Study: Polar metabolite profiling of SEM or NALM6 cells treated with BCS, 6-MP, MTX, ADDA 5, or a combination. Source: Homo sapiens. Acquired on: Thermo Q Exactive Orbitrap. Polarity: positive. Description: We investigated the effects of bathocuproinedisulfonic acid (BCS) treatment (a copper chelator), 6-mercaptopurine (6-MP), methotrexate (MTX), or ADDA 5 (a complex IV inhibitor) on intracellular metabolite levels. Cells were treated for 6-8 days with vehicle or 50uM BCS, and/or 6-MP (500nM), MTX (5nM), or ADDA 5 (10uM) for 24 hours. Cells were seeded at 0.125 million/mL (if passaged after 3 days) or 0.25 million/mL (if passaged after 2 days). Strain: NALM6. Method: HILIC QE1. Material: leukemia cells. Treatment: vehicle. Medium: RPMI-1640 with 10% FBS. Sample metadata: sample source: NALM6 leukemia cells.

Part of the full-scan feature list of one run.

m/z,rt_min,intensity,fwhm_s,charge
598.000,10.12,5.9e5,23,1
349.087,10.12,5.2e5,18,-
389.080,10.12,4.8e5,13,-
346.087,10.12,2.6e5,24,-
318.092,10.12,2.3e5,31,-
437.091,10.12,2.1e5,32,-
377.082,10.12,2.1e5,28,-
363.055,10.12,1.8e5,16,-
788.614,10.12,1.2e5,13,-
346.124,10.12,1.1e5,11,-
424.108,10.12,1.1e5,28,-
358.097,10.12,8.6e4,10,-
411.124,10.12,8.4e4,13,-
352.320,10.12,7.8e4,45,-
380.118,10.12,7.5e4,34,-
313.066,10.15,9.0e5,13,1
391.098,10.15,6.5e5,16,-
261.071,10.15,5.0e5,15,-
308.097,10.15,4.0e5,23,-
331.077,10.15,3.7e5,21,-
229.045,10.15,3.2e5,15,-
252.992,10.15,2.1e5,45,-
406.097,10.15,1.2e5,32,-
376.098,10.15,1.1e5,24,-
403.098,10.15,1.0e5,32,-
247.087,10.15,9.8e4,120,-
340.114,10.15,9.5e4,24,-
452.103,10.15,7.0e4,37,-
315.081,10.15,6.5e4,11,-
292.066,10.18,1.2e5,70,-
310.076,10.20,2.0e5,70,-
337.030,10.20,1.2e5,31,-
786.598,10.20,8.0e4,13,-
124.039,10.20,7.5e4,55,-
450.135,10.20,7.5e4,13,-
150.026,10.20,7.3e4,49,-
72.081,10.20,7.0e4,55,-
161.071,10.20,6.9e4,44,-
338.090,10.20,6.7e4,15,-
304.066,10.23,9.1e5,13,1
336.103,10.23,3.3e5,21,-
282.082,10.23,2.6e5,18,-
274.055,10.23,2.6e5,19,-
231.011,10.23,2.3e5,23,-
226.055,10.23,2.1e5,15,-
366.103,10.23,1.8e5,18,-
159.157,10.23,1.5e5,94,-
154.097,10.23,1.5e5,60,-
330.045,10.23,1.4e5,8,-
286.055,10.23,1.2e5,26,-
239.138,10.23,1.1e5,37,-
392.101,10.23,1.0e5,13,-
350.157,10.23,9.6e4,39,-
231.061,10.23,9.5e4,31,-
441.066,10.23,9.1e4,15,-
290.268,10.23,8.6e4,45,-
283.078,10.23,8.3e4,26,-
354.227,10.23,6.8e4,11,-
164.128,10.23,5.6e4,18,-
164.067,10.26,3.6e5,34,-
277.066,10.26,3.1e5,16,-
561.921,10.26,3.0e5,21,-
334.076,10.26,2.9e5,26,-
442.063,10.26,2.9e5,24,-
165.051,10.26,2.6e5,19,-
403.118,10.26,2.4e5,16,-
200.040,10.26,1.9e5,16,-
338.071,10.26,1.8e5,65,-
267.083,10.26,1.5e5,34,-
759.975,10.26,1.4e5,18,-
241.066,10.26,1.3e5,10,-
151.086,10.26,1.1e5,126,-
461.103,10.26,1.1e5,16,-
196.006,10.26,9.7e4,76,-
546.998,10.26,9.3e4,18,-
761.586,10.26,9.2e4,34,-
316.065,10.26,9.1e4,52,-
376.087,10.26,9.0e4,32,-
227.066,10.26,8.9e4,21,-
141.051,10.26,8.9e4,11,-
286.139,10.26,7.7e4,55,-
379.098,10.26,7.6e4,39,-
601.950,10.26,7.5e4,11,-
131.085,10.26,7.5e4,36,-
545.958,10.26,6.7e4,16,-
454.997,10.26,6.5e4,8,-
216.017,10.26,6.5e4,13,-
428.036,10.28,9.1e5,21,1
348.070,10.28,6.6e5,24,1
291.129,10.28,6.3e5,13,-
422.035,10.28,5.3e5,16,-
589.009,10.28,5.0e5,18,1
333.092,10.28,4.0e5,16,-
191.066,10.28,3.1e5,18,-
344.108,10.28,2.4e5,16,-
602.948,10.28,2.4e5,18,-
563.922,10.28,2.0e5,18,-
589.043,10.28,1.8e5,19,-
551.952,10.28,1.5e5,18,-
627.948,10.28,1.5e5,18,-
564.920,10.28,1.4e5,18,-
479.114,10.28,1.3e5,19,-
313.124,10.28,1.2e5,11,-
180.044,10.28,1.2e5,32,-
560.924,10.28,1.1e5,13,-
567.969,10.28,1.0e5,23,-
393.113,10.28,9.7e4,15,-
166.090,10.28,9.4e4,11,-
430.091,10.28,9.0e4,11,-
381.171,10.28,8.8e4,29,-
389.118,10.28,8.5e4,15,-
135.101,10.28,8.0e4,34,-
143.081,10.28,7.9e4,55,-
166.065,10.28,7.6e4,28,-
180.050,10.28,7.6e4,10,-
199.144,10.28,7.0e4,62,-
384.076,10.28,6.8e4,26,-
135.055,10.28,6.0e4,11,-
124.051,10.31,1.7e5,11,-
202.108,10.31,6.9e4,13,-
529.987,10.34,3.4e5,19,-
123.040,10.34,3.4e5,26,-
252.071,10.34,2.3e5,15,-
476.033,10.34,2.0e5,15,-
139.017,10.34,1.2e5,39,-
470.113,10.34,9.7e4,42,-
469.129,10.34,9.4e4,37,-
447.018,10.34,8.3e4,16,-
281.098,10.34,7.9e4,24,-
390.102,10.34,6.9e4,11,-
182.044,10.37,5.9e4,28,-
172.133,10.39,7.8e4,16,-
378.102,10.39,6.9e4,21,-
452.246,10.39,6.7e4,21,-
173.055,10.39,6.4e4,15,-
335.071,10.42,3.0e5,11,-
317.061,10.42,2.7e5,16,-
236.123,10.42,2.6e5,21,-
547.151,10.42,1.6e5,16,-
355.098,10.42,1.3e5,16,-
419.081,10.42,1.1e5,55,-
722.509,10.42,1.1e5,23,-
378.169,10.42,9.4e4,16,-
348.092,10.42,8.2e4,10,-
663.452,10.42,6.9e4,20,-
116.107,10.42,6.2e4,52,-
176.103,10.45,1.8e5,111,-
251.087,10.45,1.8e5,24,-
746.098,10.45,1.6e5,10,-
370.097,10.45,1.4e5,41,-
419.113,10.45,1.4e5,13,-
569.009,10.45,1.3e5,23,-
403.145,10.45,1.0e5,11,-
144.138,10.45,1.0e5,73,-
239.148,10.45,9.2e4,75,-
788.613,10.45,7.1e4,20,-
136.112,10.45,6.4e4,72,-
172.141,10.45,5.9e4,39,-
160.097,10.45,5.7e4,10,-
548.228,10.45,5.6e4,60,-
445.177,10.45,5.2e4,21,-
314.134,10.45,4.5e4,47,-
131.118,10.47,8.7e4,37,-
507.260,10.47,7.3e4,23,-
354.227,10.47,6.6e4,24,-
466.130,10.47,5.5e4,8,-
408.113,10.47,5.3e4,18,-
312.126,10.47,4.9e4,54,-
124.099,10.50,1.2e5,11,-
207.061,10.50,1.1e5,36,-
363.066,10.50,1.0e5,16,-
272.076,10.50,7.6e4,11,-
177.050,10.50,7.3e4,10,-
213.159,10.50,5.8e4,23,-
72.068,10.53,1.9e5,13,-
359.069,10.53,1.5e5,13,-
382.109,10.53,6.8e4,18,-
168.029,10.53,6.8e4,16,-
394.108,10.53,6.7e4,8,-
102.091,10.53,6.1e4,52,-
197.103,10.53,5.8e4,15,-
387.064,10.53,5.2e4,29,-
334.087,10.55,9.1e4,16,-
192.076,10.55,4.9e4,52,-
170.044,10.55,4.6e4,33,-
375.114,10.58,6.0e5,10,1
247.056,10.58,4.7e5,10,-
362.119,10.58,3.5e5,13,-
391.043,10.58,2.3e5,13,-
181.008,10.58,2.1e5,47,-
195.135,10.58,8.2e4,33,-
141.051,10.58,7.1e4,15,-
307.065,10.58,6.9e4,11,-
483.084,10.58,6.8e4,16,-
265.066,10.58,6.5e4,21,-
205.082,10.58,5.0e4,10,-
185.165,10.58,3.4e4,15,-
365.069,10.61,1.2e5,13,-
360.113,10.61,8.3e4,11,-
139.073,10.61,7.0e4,15,-
